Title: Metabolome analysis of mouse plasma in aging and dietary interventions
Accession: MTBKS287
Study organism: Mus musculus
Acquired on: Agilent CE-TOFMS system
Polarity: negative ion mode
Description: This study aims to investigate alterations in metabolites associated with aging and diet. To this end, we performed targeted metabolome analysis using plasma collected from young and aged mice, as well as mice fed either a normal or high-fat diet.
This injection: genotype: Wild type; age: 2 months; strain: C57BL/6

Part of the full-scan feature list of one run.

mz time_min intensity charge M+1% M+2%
61.299 18.68 2.0e3 - - -
118.616 18.70 1.7e3 - - -
120.485 18.71 3.8e3 - - -
123.993 18.71 1.9e3 - - -
118.908 18.71 1.8e3 - - -
58.767 18.72 4.2e3 - - -
120.945 18.72 2.5e3 - - -
61.399 18.72 1.8e3 - - -
124.035 18.73 1.6e3 - - -
118.857 18.74 1.5e3 - - -
59.841 18.75 8.9e3 - - -
119.930 18.75 7.1e3 - - -
120.396 18.75 4.3e3 - - -
60.138 18.77 9.1e3 - - -
92.162 18.77 6.1e3 - - -
92.279 18.77 4.0e3 - - -
92.604 18.77 1.6e3 - - -
92.638 18.77 1.5e3 - - -
60.963 18.78 2.6e3 - - -
58.967 18.79 4.3e3 - - -
118.964 18.79 1.6e3 - - -
62.067 18.79 1.4e3 - - -
118.464 18.81 2.0e3 - - -
61.372 18.81 1.9e3 - - -
60.166 18.82 6.9e3 - - -
60.184 18.82 6.6e3 - - -
118.009 18.83 1.7e3 - - -
61.637 18.83 1.5e3 - - -
120.991 18.84 2.3e3 - - -
92.314 18.86 3.5e3 - - -
62.031 18.86 2.6e3 - - -
61.267 18.88 2.2e3 - - -
124.035 18.88 1.7e3 - - -
60.315 18.90 5.3e3 - - -
61.427 18.90 1.8e3 - - -
94.992 18.90 1.7e3 - - -
150.048 18.91 1.4e3 - - -
120.593 18.93 3.4e3 - - -
89.027 18.93 1.5e3 - - -
58.856 18.94 4.1e3 - - -
62.071 18.94 1.5e3 - - -
60.754 18.96 2.9e3 - - -
120.357 18.97 4.8e3 - - -
58.883 18.98 4.0e3 - - -
118.933 18.98 1.7e3 - - -
123.989 18.98 1.7e3 - - -
119.771 19.00 9.0e3 - - -
91.038 19.00 3.2e3 - - -
118.622 19.03 1.7e3 - - -
61.746 19.03 1.4e3 - - -
61.090 19.04 3.0e3 - - -
134.044 19.07 2.7e3 - - -
122.041 19.07 2.7e3 - - -
120.894 19.07 2.5e3 - - -
124.035 19.07 1.8e3 - - -
60.166 19.08 6.9e3 - - -
121.246 19.08 2.2e3 - - -
61.952 19.08 1.5e3 - - -
120.319 19.09 5.0e3 - - -
60.184 19.11 6.8e3 - - -
92.133 19.12 1.0e4 - - -
120.173 19.12 7.2e3 - - -
123.989 19.12 1.8e3 - - -
61.500 19.12 1.7e3 - - -
59.954 19.13 7.5e3 - - -
118.927 19.13 1.6e3 - - -
58.856 19.14 4.0e3 - - -
60.121 19.16 9.2e3 - - -
118.521 19.16 2.0e3 - - -
77.022 19.18 1.7e3 - - -
118.009 19.18 1.7e3 - - -
59.886 19.19 8.3e3 - - -
58.704 19.19 4.0e3 - - -
61.445 19.19 1.8e3 - - -
118.003 19.19 1.7e3 - - -
92.191 19.20 4.4e3 - - -
121.311 19.20 2.1e3 - - -
118.895 19.21 1.5e3 - - -
73.029 19.21 1.4e3 - - -
144.995 19.22 2.2e3 - - -
94.991 19.22 1.6e3 - - -
60.876 19.23 2.7e3 - - -
58.869 19.24 4.1e3 - - -
294.982 19.26 2.1e3 - - -
61.500 19.26 1.7e3 - - -
121.688 19.26 1.5e3 - - -
118.337 19.27 2.0e3 - - -
682.022 19.27 1.5e3 - - -
61.820 19.27 1.4e3 - - -
60.582 19.28 3.5e3 - - -
92.291 19.28 3.3e3 - - -
118.400 19.28 2.0e3 - - -
152.063 19.29 1.4e3 - - -
60.355 19.30 4.8e3 - - -
60.509 19.30 4.0e3 - - -
123.989 19.30 1.9e3 - - -
118.084 19.30 1.9e3 - - -
120.511 19.31 3.8e3 - - -
61.472 19.31 1.8e3 - - -
120.396 19.32 4.5e3 - - -
120.945 19.32 2.4e3 - - -
121.278 19.32 2.0e3 - - -
61.564 19.32 1.8e3 - - -
92.224 19.35 4.1e3 - - -
89.023 19.35 1.4e3 - - -
58.900 19.36 4.0e3 - - -
77.999 19.36 3.7e3 - - -
61.792 19.36 1.4e3 - - -
96.974 19.37 2.1e3 - - -
119.866 19.38 7.6e3 - - -
58.718 19.38 4.1e3 - - -
60.148 19.39 7.5e3 - - -
58.971 19.39 4.4e3 - - -
59.859 19.40 8.9e3 - - -
119.809 19.40 8.4e3 - - -
118.293 19.40 2.0e3 - - -
194.989 19.41 2.8e3 - - -
92.626 19.41 1.6e3 - - -
60.283 19.42 5.4e3 - - -
58.816 19.42 4.1e3 - - -
92.262 19.42 3.7e3 - - -
60.365 19.43 4.5e3 - - -
120.753 19.43 2.8e3 - - -
61.445 19.45 1.8e3 - - -
122.046 19.47 2.5e3 - - -
61.190 19.47 2.3e3 - - -
60.121 19.48 8.9e3 - - -
61.208 19.48 2.3e3 - - -
118.964 19.48 1.9e3 - - -
682.031 19.48 1.5e3 - - -
61.144 19.49 2.5e3 - - -
124.035 19.50 2.0e3 - - -
60.681 19.51 3.2e3 - - -
118.191 19.52 2.0e3 - - -
58.713 19.53 4.2e3 - - -
344.977 19.53 1.6e3 - - -
121.778 19.53 1.5e3 - - -
123.993 19.55 1.6e3 - - -
61.883 19.55 1.5e3 - - -
60.256 19.56 5.8e3 - - -
120.434 19.56 4.3e3 - - -
60.505 19.56 4.2e3 - - -
61.399 19.56 1.9e3 - - -
120.184 19.57 7.5e3 - - -
58.767 19.58 4.0e3 - - -
92.616 19.58 1.5e3 - - -
60.166 19.59 7.2e3 - - -
60.148 19.59 7.0e3 - - -
91.036 19.59 1.8e3 - - -
106.021 19.59 1.6e3 - - -
121.650 19.59 1.5e3 - - -
92.637 19.59 1.5e3 - - -
60.374 19.60 4.7e3 - - -
92.268 19.60 3.7e3 - - -
194.984 19.60 2.9e3 - - -
92.162 19.61 5.7e3 - - -
61.636 19.61 1.5e3 - - -
118.426 19.62 1.8e3 - - -
92.425 19.63 2.3e3 - - -
94.991 19.63 1.9e3 - - -
61.664 19.63 1.6e3 - - -
92.660 19.63 1.4e3 - - -
121.329 19.65 2.0e3 - - -
118.147 19.65 2.0e3 - - -
92.133 19.66 1.1e4 - - -
61.153 19.66 2.5e3 - - -
121.534 19.66 1.8e3 - - -
94.995 19.66 1.7e3 - - -
121.278 19.68 1.9e3 - - -
92.632 19.68 1.5e3 - - -
121.752 19.68 1.4e3 - - -
61.810 19.69 1.4e3 - - -
120.728 19.70 2.9e3 - - -
120.804 19.70 2.8e3 - - -
286.060 19.70 1.7e3 - - -
61.171 19.71 2.4e3 - - -
72.994 19.71 1.4e3 - - -
61.204 19.72 2.3e3 - - -
118.704 19.72 1.6e3 - - -
60.202 19.73 6.4e3 - - -
60.799 19.73 2.8e3 - - -
60.654 19.75 3.2e3 - - -
118.217 19.75 2.0e3 - - -
60.958 19.76 2.5e3 - - -
118.274 19.76 1.9e3 - - -
60.138 19.77 8.6e3 - - -
60.487 19.77 3.9e3 - - -
150.048 19.77 1.4e3 - - -
58.678 19.78 4.0e3 - - -
61.090 19.78 3.0e3 - - -
118.730 19.78 1.6e3 - - -
58.731 19.79 4.2e3 - - -
120.664 19.79 3.1e3 - - -
58.967 19.80 4.4e3 - - -
61.490 19.80 1.8e3 - - -
58.937 19.81 4.4e3 - - -
120.734 19.81 3.1e3 - - -
60.926 19.81 2.6e3 - - -
60.899 19.81 2.5e3 - - -
60.963 19.81 2.5e3 - - -
